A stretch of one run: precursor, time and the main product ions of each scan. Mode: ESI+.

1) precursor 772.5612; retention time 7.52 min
Mass | 95.057 | 184.054 | 225.205 | 236.133 | 245.212 | 263.223 | 299.247 | 300.250 | 337.264 | 338.268 | 475.287 | 497.271 | 498.272 | 498.373 | 499.379 | 512.353 | 535.286 | 561.487 | 562.492 | 601.482 | 758.594 | 759.601 | 769.581
Relative intensity | 68 | 71 | 92 | 79 | 53 | 133 | 965 | 264 | 999 | 225 | 43 | 158 | 49 | 72 | 43 | 83 | 248 | 460 | 234 | 109 | 308 | 131 | 47

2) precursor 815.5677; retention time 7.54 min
Mass | 85.073 | 95.055 | 116.046 | 118.060 | 122.073 | 123.057 | 123.074 | 123.094 | 132.077 | 137.035 | 149.110 | 165.065 | 184.050 | 225.204 | 299.246 | 300.247 | 335.232 | 337.264 | 338.269 | 365.097 | 365.158 | 366.113 | 440.258 | 463.282 | 561.486 | 562.487 | 599.500 | 601.511 | 779.415 | 812.465 | 812.512 | 812.558 | 813.526 | 813.574 | 813.650 | 813.729
Relative intensity | 62 | 44 | 56 | 57 | 97 | 42 | 41 | 71 | 74 | 55 | 66 | 42 | 77 | 120 | 999 | 210 | 49 | 952 | 195 | 100 | 42 | 41 | 41 | 70 | 479 | 157 | 122 | 44 | 46 | 58 | 55 | 66 | 73 | 100 | 92 | 90

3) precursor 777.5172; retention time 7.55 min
Mass | 85.071 | 86.066 | 123.019 | 184.054 | 184.960 | 193.066 | 236.135 | 267.106 | 321.230 | 337.262 | 343.218 | 355.061 | 365.096 | 480.365 | 494.343 | 496.360 | 497.276 | 498.379 | 499.374 | 512.352 | 513.353 | 535.280 | 615.496 | 739.434 | 758.597 | 759.600 | 760.598 | 761.586 | 774.591 | 775.493 | 775.538 | 775.592 | 777.517
Relative intensity | 33 | 34 | 40 | 817 | 37 | 35 | 97 | 37 | 43 | 57 | 35 | 37 | 118 | 42 | 50 | 89 | 54 | 389 | 43 | 139 | 62 | 103 | 33 | 33 | 736 | 450 | 122 | 35 | 805 | 88 | 126 | 832 | 999

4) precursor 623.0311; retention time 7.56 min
Mass | 105.044 | 125.967 | 175.011 | 181.065 | 211.074 | 274.919 | 282.271 | 289.934 | 290.913 | 299.298 | 331.941 | 332.922 | 349.951 | 351.951 | 365.096 | 391.974 | 393.969 | 395.957 | 413.968 | 415.969 | 455.982 | 457.982 | 475.997 | 477.983 | 478.983 | 540.005 | 541.005 | 558.012 | 562.477 | 621.370 | 621.412 | 621.462 | 621.501 | 623.033
Relative intensity | 64 | 43 | 52 | 41 | 93 | 45 | 74 | 67 | 60 | 65 | 140 | 41 | 49 | 68 | 201 | 40 | 110 | 50 | 171 | 88 | 161 | 76 | 179 | 366 | 49 | 809 | 150 | 319 | 62 | 70 | 85 | 45 | 55 | 999

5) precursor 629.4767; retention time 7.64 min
Mass | 105.040 | 193.068 | 282.266 | 292.059 | 299.291 | 310.311 | 311.295 | 313.260 | 317.195 | 318.200 | 325.202 | 327.330 | 365.099 | 366.105 | 373.238 | 565.567 | 626.417 | 627.413 | 627.516 | 629.478
Relative intensity | 54 | 54 | 72 | 61 | 107 | 66 | 56 | 58 | 142 | 64 | 75 | 80 | 335 | 90 | 120 | 92 | 75 | 73 | 209 | 999

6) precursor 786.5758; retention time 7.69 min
Mass | 184.053 | 185.057 | 263.225 | 313.263 | 314.266 | 337.264 | 338.269 | 511.285 | 535.287 | 575.502 | 576.506 | 615.493 | 699.559 | 700.557 | 783.569
Relative intensity | 357 | 41 | 98 | 999 | 248 | 770 | 193 | 142 | 272 | 452 | 167 | 95 | 130 | 54 | 69

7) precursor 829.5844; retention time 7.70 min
Mass | 122.072 | 239.223 | 245.211 | 257.232 | 263.223 | 313.263 | 314.265 | 337.264 | 338.269 | 575.502 | 576.505
Relative intensity | 43 | 92 | 45 | 47 | 94 | 999 | 196 | 889 | 195 | 497 | 191

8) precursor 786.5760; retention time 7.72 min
Mass | 122.071 | 184.053 | 239.222 | 263.224 | 313.263 | 314.268 | 337.263 | 338.267 | 511.284 | 535.285 | 575.502 | 576.505 | 577.505 | 615.497 | 699.556
Relative intensity | 43 | 145 | 68 | 78 | 999 | 222 | 879 | 234 | 226 | 253 | 456 | 167 | 46 | 96 | 62

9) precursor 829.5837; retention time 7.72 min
Mass | 239.221 | 263.224 | 313.262 | 314.266 | 337.263 | 338.269 | 575.502 | 576.504 | 577.506
Relative intensity | 77 | 104 | 999 | 246 | 771 | 192 | 504 | 200 | 50

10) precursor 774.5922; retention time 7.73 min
Mass | 122.073 | 123.016 | 147.091 | 163.095 | 184.051 | 194.101 | 207.085 | 236.131 | 277.204 | 287.223 | 337.268 | 338.267 | 387.246 | 461.197 | 480.373 | 494.345 | 496.362 | 497.276 | 498.301 | 498.373 | 499.382 | 512.355 | 513.361 | 514.369 | 711.530 | 713.542 | 714.563 | 730.546 | 758.600 | 759.599 | 760.604 | 771.468 | 771.552 | 771.605 | 772.480 | 774.591
Relative intensity | 34 | 23 | 20 | 25 | 23 | 19 | 20 | 48 | 20 | 20 | 24 | 20 | 19 | 25 | 44 | 36 | 40 | 32 | 24 | 150 | 57 | 218 | 66 | 33 | 19 | 20 | 34 | 31 | 251 | 114 | 20 | 23 | 37 | 29 | 28 | 999

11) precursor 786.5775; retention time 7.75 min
Mass | 122.073 | 123.092 | 184.054 | 185.059 | 239.223 | 245.210 | 263.224 | 313.263 | 314.267 | 337.263 | 338.267 | 489.302 | 511.289 | 535.286 | 575.502 | 576.506 | 615.496 | 616.494 | 699.560 | 700.560 | 701.564 | 712.589 | 783.474 | 783.576
Relative intensity | 81 | 55 | 525 | 57 | 120 | 46 | 79 | 999 | 237 | 956 | 237 | 44 | 218 | 367 | 485 | 246 | 159 | 40 | 161 | 121 | 59 | 50 | 51 | 79

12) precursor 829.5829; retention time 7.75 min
Mass | 83.054 | 95.057 | 137.112 | 161.111 | 163.128 | 197.103 | 237.097 | 239.220 | 245.215 | 263.222 | 313.263 | 314.266 | 319.258 | 337.264 | 338.266 | 365.092 | 366.097 | 575.498 | 576.509 | 577.511 | 599.465 | 599.509 | 600.516 | 768.466 | 826.569 | 826.642 | 827.479 | 827.612 | 829.578
Relative intensity | 63 | 55 | 49 | 58 | 63 | 41 | 43 | 88 | 98 | 200 | 999 | 222 | 42 | 826 | 121 | 71 | 47 | 359 | 148 | 53 | 51 | 110 | 73 | 46 | 54 | 45 | 77 | 150 | 106

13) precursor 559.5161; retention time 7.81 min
Mass | 83.058 | 89.033 | 105.045 | 123.056 | 137.073 | 179.086 | 181.069 | 193.100 | 205.061 | 223.075 | 237.091 | 252.253 | 264.257 | 265.267 | 282.271 | 365.097 | 556.472 | 557.386 | 557.489 | 559.515
Relative intensity | 44 | 35 | 52 | 43 | 31 | 31 | 47 | 41 | 32 | 28 | 29 | 34 | 62 | 32 | 53 | 127 | 42 | 50 | 88 | 999

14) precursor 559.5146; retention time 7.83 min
Mass | 161.110 | 197.059 | 210.033 | 251.109 | 266.268 | 295.139 | 349.160 | 361.121 | 365.099 | 556.468 | 557.290 | 557.425 | 557.484 | 559.515
Relative intensity | 28 | 40 | 28 | 42 | 48 | 39 | 28 | 31 | 103 | 82 | 29 | 54 | 48 | 999

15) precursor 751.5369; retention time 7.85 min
Mass | 62.027 | 115.083 | 121.077 | 125.071 | 163.986 | 181.063 | 184.054 | 184.959 | 211.191 | 231.180 | 236.136 | 285.231 | 286.236 | 335.173 | 353.218 | 365.100 | 393.226 | 469.273 | 470.277 | 470.335 | 474.376 | 481.286 | 482.287 | 498.234 | 523.327 | 524.329 | 732.576 | 733.576 | 736.608 | 748.438 | 748.573 | 748.662 | 749.443 | 749.531 | 749.654 | 751.536
Relative intensity | 13 | 19 | 13 | 13 | 22 | 14 | 19 | 13 | 14 | 14 | 23 | 22 | 25 | 14 | 17 | 38 | 15 | 160 | 41 | 13 | 19 | 56 | 26 | 13 | 64 | 20 | 20 | 14 | 18 | 13 | 30 | 15 | 15 | 32 | 32 | 999

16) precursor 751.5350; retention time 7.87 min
Mass | 101.041 | 133.062 | 153.065 | 163.986 | 165.072 | 203.043 | 211.190 | 236.135 | 237.094 | 267.105 | 341.181 | 365.095 | 427.291 | 447.294 | 469.274 | 470.275 | 481.289 | 482.293 | 523.322 | 575.514 | 607.463 | 608.397 | 635.472 | 663.452 | 705.449 | 732.585 | 733.581 | 734.587 | 748.477 | 748.565 | 748.612 | 749.445 | 749.524 | 749.571 | 749.649 | 751.537
Relative intensity | 26 | 24 | 29 | 50 | 23 | 23 | 31 | 22 | 33 | 22 | 25 | 25 | 23 | 23 | 200 | 43 | 255 | 60 | 54 | 30 | 27 | 24 | 23 | 34 | 24 | 39 | 28 | 42 | 28 | 48 | 47 | 44 | 32 | 78 | 49 | 999

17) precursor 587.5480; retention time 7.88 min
Mass | 105.042 | 123.017 | 176.046 | 178.973 | 184.961 | 200.955 | 209.059 | 329.236 | 352.182 | 365.097 | 417.302 | 490.398 | 526.358 | 585.293 | 585.444 | 585.508 | 587.548
Relative intensity | 16 | 20 | 31 | 15 | 32 | 31 | 18 | 15 | 15 | 105 | 15 | 15 | 15 | 14 | 32 | 20 | 999

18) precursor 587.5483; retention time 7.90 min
Mass | 97.036 | 105.044 | 123.017 | 139.088 | 175.016 | 181.064 | 184.959 | 195.082 | 203.031 | 223.077 | 242.923 | 247.074 | 258.920 | 271.101 | 291.182 | 365.098 | 474.310 | 584.277 | 585.305 | 585.381 | 585.477 | 587.548
Relative intensity | 24 | 35 | 35 | 21 | 29 | 21 | 18 | 22 | 21 | 18 | 31 | 18 | 19 | 23 | 19 | 153 | 33 | 25 | 21 | 17 | 27 | 999

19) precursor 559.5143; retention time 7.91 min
Mass | 105.044 | 123.012 | 162.029 | 175.013 | 176.047 | 205.040 | 255.100 | 265.125 | 293.123 | 365.095 | 501.457 | 556.468 | 557.291 | 557.398 | 557.480 | 559.517
Relative intensity | 48 | 35 | 50 | 36 | 30 | 30 | 31 | 29 | 40 | 84 | 49 | 100 | 28 | 32 | 107 | 999

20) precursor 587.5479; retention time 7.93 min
Mass | 122.067 | 123.019 | 172.114 | 184.962 | 200.954 | 248.069 | 295.147 | 365.098 | 474.302 | 476.307 | 585.279 | 585.439 | 587.548
Relative intensity | 15 | 27 | 15 | 28 | 17 | 14 | 30 | 138 | 26 | 15 | 21 | 20 | 999

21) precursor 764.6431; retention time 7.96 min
Mass | 101.043 | 123.018 | 162.092 | 163.991 | 200.953 | 236.132 | 237.137 | 365.092 | 366.099 | 437.191 | 474.374 | 480.359 | 484.393 | 485.408 | 496.359 | 498.374 | 499.381 | 500.389 | 501.404 | 502.408 | 503.410 | 504.412 | 575.495 | 598.502 | 620.478 | 638.485 | 673.497 | 750.595 | 760.606 | 761.413 | 761.537 | 761.600 | 762.483 | 762.560 | 762.623 | 764.641
Relative intensity | 33 | 18 | 19 | 28 | 34 | 77 | 25 | 104 | 21 | 24 | 27 | 48 | 38 | 24 | 18 | 167 | 44 | 31 | 19 | 308 | 100 | 24 | 22 | 22 | 45 | 21 | 19 | 21 | 20 | 20 | 51 | 39 | 18 | 30 | 75 | 999

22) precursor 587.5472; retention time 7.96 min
Mass | 123.017 | 132.966 | 137.033 | 176.043 | 184.960 | 289.199 | 309.151 | 328.090 | 365.096 | 366.099 | 407.152 | 418.241 | 474.309 | 475.318 | 530.373 | 531.368 | 532.382 | 584.475 | 585.284 | 585.360 | 585.467 | 585.517 | 587.547
Relative intensity | 22 | 18 | 31 | 26 | 37 | 20 | 20 | 18 | 135 | 17 | 17 | 21 | 55 | 21 | 34 | 31 | 21 | 17 | 38 | 24 | 29 | 27 | 999

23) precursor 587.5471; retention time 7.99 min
Mass | 123.015 | 175.014 | 184.961 | 197.059 | 237.094 | 251.075 | 277.179 | 281.125 | 348.243 | 365.099 | 366.098 | 531.487 | 585.439 | 585.515 | 587.548
Relative intensity | 21 | 23 | 68 | 27 | 18 | 27 | 21 | 17 | 32 | 100 | 22 | 29 | 37 | 51 | 999

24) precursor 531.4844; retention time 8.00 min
Mass | 105.043 | 123.017 | 176.088 | 181.062 | 184.960 | 191.012 | 192.990 | 200.955 | 203.030 | 221.099 | 233.021 | 237.092 | 287.119 | 365.098 | 366.098 | 403.198 | 529.247 | 529.337 | 529.385 | 529.467 | 531.485
Relative intensity | 29 | 29 | 26 | 24 | 44 | 46 | 33 | 34 | 24 | 34 | 30 | 47 | 23 | 535 | 95 | 23 | 31 | 29 | 37 | 29 | 999

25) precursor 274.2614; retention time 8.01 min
Mass | 70.034 | 88.046 | 102.062 | 105.043 | 106.058 | 117.042 | 203.070 | 204.071 | 215.112 | 230.125 | 230.228 | 256.251 | 257.257 | 272.128 | 274.261
Relative intensity | 27 | 111 | 49 | 30 | 86 | 23 | 49 | 26 | 23 | 23 | 40 | 225 | 39 | 22 | 999

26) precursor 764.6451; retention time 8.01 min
Mass | 101.043 | 120.942 | 144.079 | 221.062 | 233.100 | 236.138 | 351.169 | 365.098 | 423.057 | 437.189 | 455.226 | 474.373 | 480.368 | 483.303 | 484.405 | 497.186 | 498.375 | 499.386 | 500.385 | 501.400 | 502.409 | 503.409 | 504.412 | 575.499 | 577.505 | 620.477 | 637.480 | 638.484 | 674.500 | 718.453 | 750.589 | 761.510 | 761.616 | 762.517 | 762.630 | 764.643
Relative intensity | 28 | 20 | 35 | 15 | 18 | 68 | 19 | 60 | 15 | 18 | 15 | 25 | 31 | 15 | 39 | 16 | 142 | 41 | 39 | 16 | 250 | 64 | 31 | 18 | 15 | 36 | 45 | 23 | 45 | 15 | 19 | 39 | 57 | 41 | 69 | 999

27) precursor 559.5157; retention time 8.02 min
Mass | 64.945 | 123.019 | 175.011 | 178.971 | 237.095 | 249.170 | 295.154 | 311.138 | 365.095 | 366.104 | 556.475 | 557.485 | 559.515
Relative intensity | 26 | 24 | 28 | 25 | 40 | 24 | 25 | 38 | 106 | 32 | 49 | 89 | 999

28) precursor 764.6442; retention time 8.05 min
Mass | 101.043 | 141.068 | 144.081 | 151.091 | 163.993 | 197.100 | 236.136 | 258.113 | 291.146 | 365.099 | 366.097 | 423.057 | 425.059 | 437.191 | 480.365 | 481.370 | 482.388 | 484.395 | 485.400 | 495.304 | 496.366 | 498.376 | 499.374 | 500.377 | 502.410 | 503.409 | 504.413 | 575.504 | 620.473 | 637.484 | 718.472 | 750.589 | 761.488 | 761.613 | 762.624 | 764.643
Relative intensity | 28 | 16 | 32 | 18 | 25 | 18 | 133 | 19 | 17 | 74 | 48 | 22 | 27 | 23 | 50 | 29 | 16 | 51 | 18 | 21 | 27 | 121 | 51 | 18 | 310 | 137 | 16 | 29 | 36 | 42 | 25 | 38 | 37 | 114 | 87 | 999

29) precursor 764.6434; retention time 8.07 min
Mass | 101.042 | 107.059 | 123.055 | 144.078 | 163.984 | 165.068 | 175.016 | 184.962 | 200.958 | 223.068 | 236.134 | 237.139 | 269.119 | 339.025 | 365.096 | 366.104 | 423.060 | 437.185 | 480.369 | 481.234 | 484.395 | 498.379 | 499.382 | 500.398 | 502.406 | 503.407 | 504.401 | 513.360 | 575.509 | 674.503 | 761.433 | 761.492 | 761.601 | 762.521 | 762.620 | 764.643
Relative intensity | 24 | 20 | 18 | 40 | 21 | 21 | 20 | 20 | 39 | 18 | 161 | 27 | 22 | 17 | 123 | 33 | 34 | 24 | 29 | 17 | 23 | 82 | 23 | 19 | 302 | 60 | 23 | 17 | 17 | 24 | 22 | 20 | 80 | 25 | 47 | 999

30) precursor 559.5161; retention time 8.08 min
Mass | 86.067 | 104.078 | 105.042 | 137.033 | 176.046 | 184.958 | 195.079 | 218.059 | 339.176 | 365.097 | 413.387 | 556.483 | 557.492 | 559.515
Relative intensity | 23 | 23 | 25 | 24 | 26 | 42 | 24 | 24 | 26 | 121 | 27 | 59 | 60 | 999

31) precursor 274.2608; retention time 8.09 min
Mass | 88.046 | 105.042 | 106.060 | 107.061 | 128.123 | 129.047 | 178.057 | 191.073 | 205.083 | 230.129 | 230.234 | 254.232 | 256.250 | 257.252 | 274.261
Relative intensity | 179 | 30 | 79 | 29 | 27 | 32 | 28 | 38 | 51 | 36 | 41 | 47 | 185 | 69 | 999

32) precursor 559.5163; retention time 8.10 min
Mass | 122.073 | 123.017 | 176.044 | 181.064 | 184.960 | 197.060 | 200.955 | 207.087 | 235.121 | 253.092 | 271.841 | 365.099 | 403.302 | 556.469 | 557.285 | 557.335 | 557.388 | 557.454 | 559.516
Relative intensity | 31 | 24 | 38 | 42 | 24 | 32 | 24 | 30 | 31 | 40 | 27 | 103 | 24 | 77 | 26 | 34 | 45 | 45 | 999

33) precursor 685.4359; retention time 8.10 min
Mass | 123.017 | 175.012 | 176.045 | 181.062 | 184.957 | 269.982 | 281.278 | 296.143 | 307.143 | 343.099 | 365.097 | 366.098 | 369.151 | 575.495 | 599.523 | 601.505 | 682.270 | 683.371 | 683.505 | 683.565 | 683.626 | 685.437
Relative intensity | 54 | 52 | 40 | 46 | 43 | 37 | 40 | 38 | 38 | 47 | 80 | 77 | 48 | 50 | 48 | 43 | 42 | 66 | 60 | 84 | 155 | 999

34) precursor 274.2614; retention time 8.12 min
Mass | 88.046 | 102.064 | 105.042 | 106.059 | 117.047 | 176.049 | 179.066 | 184.963 | 212.215 | 230.123 | 230.231 | 233.114 | 254.234 | 256.250 | 272.135 | 274.261
Relative intensity | 215 | 51 | 53 | 56 | 27 | 25 | 26 | 32 | 28 | 40 | 87 | 27 | 98 | 211 | 25 | 999

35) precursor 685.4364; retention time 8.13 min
Mass | 123.015 | 135.097 | 175.020 | 176.049 | 178.976 | 181.062 | 188.991 | 193.069 | 283.262 | 310.301 | 329.148 | 340.968 | 365.096 | 381.175 | 441.220 | 450.962 | 496.256 | 565.587 | 571.467 | 575.510 | 622.018 | 682.542 | 683.390 | 683.563 | 683.634 | 685.435
Relative intensity | 75 | 47 | 55 | 40 | 38 | 62 | 35 | 43 | 37 | 38 | 36 | 55 | 99 | 46 | 46 | 36 | 36 | 54 | 42 | 44 | 36 | 44 | 51 | 58 | 137 | 999

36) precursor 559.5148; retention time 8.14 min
Mass | 122.074 | 161.000 | 176.042 | 179.046 | 184.962 | 204.041 | 271.100 | 337.012 | 365.094 | 556.463 | 557.368 | 557.455 | 559.516
Relative intensity | 41 | 27 | 26 | 23 | 55 | 28 | 45 | 26 | 45 | 64 | 32 | 55 | 999

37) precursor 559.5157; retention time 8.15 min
Mass | 113.032 | 123.016 | 137.032 | 162.029 | 181.060 | 200.955 | 253.130 | 349.163 | 351.212 | 365.094 | 556.473 | 557.272 | 557.310 | 557.422 | 557.464 | 557.499 | 559.515
Relative intensity | 29 | 63 | 27 | 34 | 27 | 30 | 27 | 26 | 31 | 108 | 88 | 26 | 28 | 60 | 58 | 58 | 999

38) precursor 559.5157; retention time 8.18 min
Mass | 105.041 | 123.017 | 133.991 | 158.945 | 175.018 | 176.045 | 237.096 | 255.104 | 261.126 | 295.098 | 309.153 | 365.095 | 556.466 | 557.365 | 557.447 | 559.515
Relative intensity | 29 | 26 | 23 | 20 | 28 | 29 | 26 | 36 | 20 | 20 | 19 | 84 | 44 | 20 | 47 | 999

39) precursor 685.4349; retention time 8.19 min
Mass | 122.070 | 123.015 | 137.034 | 162.029 | 175.013 | 184.960 | 251.106 | 365.099 | 437.191 | 571.469 | 575.499 | 683.399 | 683.451 | 683.540 | 683.625 | 685.439
Relative intensity | 67 | 54 | 74 | 74 | 75 | 69 | 56 | 77 | 64 | 83 | 81 | 52 | 48 | 95 | 184 | 999

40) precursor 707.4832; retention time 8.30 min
Mass | 90.950 | 95.057 | 132.078 | 181.064 | 183.043 | 255.107 | 365.102 | 366.095 | 495.258 | 497.273 | 551.325 | 552.330 | 569.493 | 595.471 | 607.392 | 608.396 | 639.498 | 640.499 | 641.503 | 663.455 | 664.462 | 704.463 | 704.580 | 705.363 | 705.472 | 705.599 | 707.492
Relative intensity | 41 | 44 | 43 | 41 | 42 | 58 | 387 | 73 | 179 | 41 | 302 | 62 | 41 | 42 | 250 | 102 | 999 | 425 | 107 | 227 | 77 | 41 | 82 | 71 | 42 | 111 | 57

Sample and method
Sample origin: Cortinarius cacaocolor
Mass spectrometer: impact HD
Sample: setting: wild collected, mushroom festival, rural; extract: methanol; material: mushroom fruiting body tissue
Data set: Mount Pisgah Mushrooms 2019 Samples
Tags: Mushrooms, Mount Pisgah
MassIVE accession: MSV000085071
